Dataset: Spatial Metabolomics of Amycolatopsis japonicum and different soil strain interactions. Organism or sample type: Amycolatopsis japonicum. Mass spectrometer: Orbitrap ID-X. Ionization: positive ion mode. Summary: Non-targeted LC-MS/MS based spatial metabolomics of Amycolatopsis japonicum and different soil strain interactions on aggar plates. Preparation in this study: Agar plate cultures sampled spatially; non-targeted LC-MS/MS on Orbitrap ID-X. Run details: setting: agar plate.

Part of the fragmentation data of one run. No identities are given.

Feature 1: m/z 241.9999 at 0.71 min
[70.0650, 3]; [84.0807, 5]; [86.9926, 2]; [95.0603, 1]; [98.9778, 5]; [105.0034, 1]; [110.0711, 2]; [116.9883, 23]; [126.9728, 4]; [134.9989, 42]; [144.9833, 21]; [153.0095, 6]; [154.9676, 5]; [162.9938, 37]; [172.9782, 37]; [182.9627, 9]; [190.9886, 66]; [200.9729, 66]; [218.9836, 100]

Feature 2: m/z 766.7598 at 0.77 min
[106.9507, 2]; [122.9246, 100]; [124.9227, 3]; [174.9384, 6]; [190.9121, 34]; [196.8783, 2]; [206.8862, 12]; [207.0518, 1]; [212.8522, 8]; [242.9255, 17]; [258.8996, 57]; [274.8738, 38]; [326.8872, 5]; [342.8607, 6]; [342.9607, 1]; [378.9001, 2]; [394.8744, 14]; [410.8477, 11]; [426.8231, 2]; [434.9550, 2]; [462.8615, 3]; [478.8356, 3]; [582.9001, 1]; [584.8927, 1]; [590.9201, 1]; [598.8755, 2]; [614.8480, 2]; [766.7536, 1]

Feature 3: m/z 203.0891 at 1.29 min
[69.0696, 15]; [86.0961, 100]; [134.0963, 1]; [203.0890, 14]

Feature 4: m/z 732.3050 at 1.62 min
[148.0636, 11]; [173.0964, 5]; [199.1122, 51]; [227.0806, 8]; [227.1082, 73]; [245.0826, 7]; [263.0917, 9]; [298.1068, 10]; [298.1473, 40]; [316.1199, 5]; [334.1328, 5]; [399.1936, 8]; [413.1779, 39]; [431.1854, 5]; [452.2230, 8]; [470.2312, 8]; [531.0860, 5]; [542.2195, 7]; [560.2341, 100]

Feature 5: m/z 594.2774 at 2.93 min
[136.0755, 12]; [215.1398, 7]; [230.0828, 8]; [231.0981, 100]; [247.1080, 23]; [253.8213, 5]; [312.1928, 27]; [330.1631, 7]

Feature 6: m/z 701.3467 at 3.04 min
[86.0975, 10]; [127.0522, 3]; [127.0885, 4]; [145.0630, 7]; [145.0993, 7]; [147.0788, 2]; [155.0837, 13]; [169.1356, 1]; [173.0949, 5]; [197.1308, 2]; [199.0731, 2]; [213.1633, 4]; [240.1371, 2]; [241.1587, 3]; [244.1023, 5]; [244.1332, 100]; [256.0966, 2]; [258.1483, 3]; [261.1240, 2]; [268.1684, 1]; [311.1755, 2]; [327.1352, 5]; [329.1884, 4]; [341.1849, 2]; [345.1429, 2]; [357.2186, 4]; [369.1821, 5]; [387.1945, 2]; [394.2154, 3]; [395.2005, 3]; [412.2262, 8]; [413.2056, 2]; [430.2369, 9]; [440.2220, 23]; [458.2326, 20]; [529.2698, 3]

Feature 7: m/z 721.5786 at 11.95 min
[86.9536, 1]; [89.0606, 1]; [190.1517, 1]; [347.2989, 6]; [397.2195, 3]; [397.2817, 100]; [411.7655, 1]; [434.7006, 1]; [594.5875, 1]

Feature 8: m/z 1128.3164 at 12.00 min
[149.0447, 50]; [150.0451, 5]; [167.0553, 17]; [221.0845, 62]; [222.0851, 18]; [225.0431, 42]; [226.0440, 10]; [227.0221, 16]; [239.0949, 51]; [240.0963, 10]; [268.9789, 9]; [281.0515, 36]; [282.0517, 12]; [283.0294, 5]; [285.0100, 30]; [286.0102, 8]; [295.1038, 9]; [299.0620, 78]; [300.0628, 27]; [341.0180, 23]; [342.0177, 10]; [344.9761, 16]; [345.9779, 5]; [355.0697, 100]; [356.0704, 47]; [359.0283, 59]; [360.0284, 24]; [373.0818, 4]; [400.9839, 4]; [415.0371, 17]; [416.0389, 6]; [418.9955, 11]; [419.9965, 5]; [429.0888, 50]; [430.0892, 28]; [503.1080, 7]

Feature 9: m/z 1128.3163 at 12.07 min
[149.0449, 50]; [150.0454, 6]; [167.0555, 17]; [221.0846, 63]; [222.0854, 16]; [225.0431, 42]; [226.0430, 7]; [227.0225, 17]; [239.0952, 47]; [240.0958, 13]; [268.9787, 9]; [281.0517, 37]; [282.0526, 10]; [283.0316, 8]; [285.0100, 31]; [286.0108, 9]; [295.1038, 9]; [299.0620, 82]; [300.0628, 23]; [324.9871, 5]; [341.0179, 22]; [342.0187, 8]; [344.9754, 13]; [345.9748, 7]; [355.0695, 100]; [356.0701, 40]; [359.0279, 61]; [360.0278, 20]; [400.9838, 6]; [415.0373, 16]; [416.0363, 8]; [418.9955, 10]; [419.9944, 5]; [429.0880, 50]; [430.0894, 27]; [503.1078, 7]

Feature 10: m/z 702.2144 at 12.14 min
[87.0452, 10]; [89.0609, 100]; [91.0586, 12]; [114.0750, 3]; [117.0923, 1]; [131.0721, 3]; [133.0879, 67]; [149.0470, 1]; [167.0580, 9]; [175.0982, 1]; [177.1151, 16]; [221.1423, 4]; [223.0676, 18]; [225.0468, 8]; [227.0266, 3]; [239.0990, 2]; [265.1695, 2]; [268.9828, 7]; [283.0357, 2]; [283.1806, 3]; [285.0151, 17]; [297.0885, 3]; [299.0673, 28]; [303.0265, 2]; [309.1962, 2]; [327.2057, 2]; [343.0038, 2]; [355.0761, 53]; [359.0346, 32]; [371.1077, 18]; [373.0865, 4]; [415.2575, 1]; [429.0967, 15]; [445.1277, 4]; [459.2885, 3]; [503.3153, 29]

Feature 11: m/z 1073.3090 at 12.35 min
[137.1642, 5]; [149.0448, 22]; [168.0518, 7]; [173.8850, 7]; [185.1792, 6]; [223.0645, 8]; [225.0431, 16]; [239.0954, 7]; [268.9790, 18]; [281.0517, 19]; [285.0102, 51]; [286.0095, 20]; [287.0085, 11]; [299.0630, 41]; [300.0641, 12]; [301.0585, 12]; [324.9855, 7]; [341.0178, 15]; [355.0703, 100]; [356.0712, 49]; [357.0685, 56]; [359.0295, 50]; [360.0283, 19]; [361.0263, 18]; [371.1021, 23]; [372.1040, 13]; [429.0904, 18]; [430.0891, 11]; [431.0885, 19]; [604.3165, 8]; [651.5407, 8]

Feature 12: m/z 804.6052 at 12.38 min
[87.0449, 15]; [89.0606, 100]; [114.0475, 1]; [117.0921, 3]; [119.1425, 1]; [131.0718, 6]; [132.0621, 1]; [133.0875, 92]; [164.1285, 2]; [175.0978, 4]; [177.1143, 21]; [219.1237, 2]; [221.1410, 7]; [239.1502, 2]; [265.1680, 3]; [283.1795, 3]; [309.1946, 4]; [327.2053, 2]; [459.2906, 2]; [547.3405, 3]; [591.3663, 37]

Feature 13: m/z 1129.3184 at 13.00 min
[149.0448, 59]; [167.0555, 21]; [221.0845, 71]; [222.0857, 18]; [223.0827, 12]; [225.0431, 52]; [226.0439, 11]; [227.0219, 16]; [239.0951, 58]; [240.0959, 14]; [241.0929, 8]; [268.9785, 9]; [281.0516, 41]; [282.0525, 12]; [285.0102, 32]; [286.0107, 8]; [295.1037, 12]; [299.0620, 89]; [300.0627, 28]; [301.0600, 21]; [341.0182, 22]; [342.0185, 8]; [344.9771, 15]; [355.0696, 100]; [356.0703, 49]; [357.0675, 41]; [359.0283, 60]; [360.0283, 25]; [361.0262, 21]; [415.0372, 17]; [416.0365, 8]; [417.0345, 9]; [418.9952, 9]; [429.0888, 50]; [430.0895, 29]; [431.0869, 29]

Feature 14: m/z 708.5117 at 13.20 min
[327.0857, 2]; [383.1501, 9]; [439.1090, 1]; [439.1398, 2]; [439.2143, 36]; [495.1519, 3]; [495.1894, 5]; [495.2782, 100]; [495.3709, 1]; [551.1953, 2]; [551.2389, 3]; [551.3422, 62]; [607.2330, 1]; [607.4066, 48]; [663.3326, 1]; [663.4698, 40]; [708.5164, 4]

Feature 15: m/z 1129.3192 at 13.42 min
[149.0449, 64]; [167.0556, 25]; [221.0849, 75]; [222.0858, 17]; [223.0828, 11]; [225.0432, 53]; [226.0441, 12]; [227.0225, 16]; [239.0954, 63]; [240.0961, 16]; [241.0934, 8]; [268.9784, 11]; [281.0521, 41]; [282.0526, 13]; [285.0107, 35]; [286.0106, 11]; [295.1043, 13]; [299.0623, 92]; [300.0634, 29]; [301.0604, 21]; [341.0189, 21]; [342.0191, 8]; [344.9771, 14]; [355.0702, 100]; [356.0710, 48]; [357.0685, 37]; [359.0288, 64]; [360.0291, 25]; [361.0265, 20]; [415.0380, 13]; [416.0375, 10]; [417.0348, 8]; [418.9963, 11]; [429.0895, 50]; [430.0907, 26]; [431.0878, 23]

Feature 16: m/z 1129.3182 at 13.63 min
[149.0447, 66]; [167.0555, 22]; [221.0845, 79]; [222.0853, 18]; [223.0823, 10]; [225.0431, 51]; [226.0436, 12]; [227.0218, 13]; [239.0951, 59]; [240.0960, 14]; [241.0923, 9]; [268.9780, 12]; [281.0517, 43]; [282.0525, 14]; [285.0101, 36]; [286.0104, 9]; [287.0080, 9]; [295.1038, 14]; [299.0621, 91]; [300.0628, 29]; [301.0600, 21]; [341.0180, 25]; [342.0184, 9]; [344.9766, 16]; [355.0697, 100]; [356.0703, 46]; [357.0676, 39]; [359.0283, 64]; [360.0286, 22]; [361.0263, 21]; [415.0374, 18]; [417.0345, 10]; [418.9959, 11]; [429.0888, 47]; [430.0896, 26]; [431.0872, 26]

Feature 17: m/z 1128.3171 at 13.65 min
[114.0733, 2]; [149.0449, 41]; [167.0556, 14]; [209.0116, 2]; [221.0849, 57]; [223.0631, 1]; [225.0433, 39]; [227.0225, 14]; [229.0019, 2]; [239.0954, 47]; [266.9994, 2]; [268.9790, 10]; [281.0520, 34]; [283.0311, 6]; [285.0104, 30]; [295.1040, 9]; [299.0624, 73]; [303.0208, 2]; [313.1143, 3]; [324.9868, 6]; [326.9661, 3]; [341.0184, 20]; [342.9966, 4]; [344.9765, 16]; [355.0699, 100]; [359.0286, 59]; [369.1216, 4]; [373.0807, 4]; [400.9846, 6]; [415.0376, 19]; [418.9960, 12]; [429.0892, 55]; [460.9510, 2]; [475.0051, 3]; [489.0560, 3]; [503.1079, 8]

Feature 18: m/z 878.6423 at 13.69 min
[133.0859, 100]; [177.1122, 25]; [385.7885, 8]; [430.5073, 9]; [679.4164, 24]; [878.6501, 16]

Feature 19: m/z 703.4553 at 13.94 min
[87.0449, 10]; [88.0485, 2]; [89.0606, 100]; [90.0640, 11]; [90.9776, 2]; [117.0920, 1]; [131.0715, 3]; [133.0872, 60]; [134.0906, 12]; [158.9657, 3]; [175.0978, 2]; [177.1138, 12]; [178.1169, 4]; [221.1406, 3]; [222.1436, 2]; [226.9534, 6]; [283.1772, 1]; [284.1802, 2]; [327.2029, 1]; [362.9276, 1]; [419.1827, 1]; [459.2790, 1]; [460.2844, 1]; [503.3064, 11]; [504.3097, 18]; [703.4508, 54]
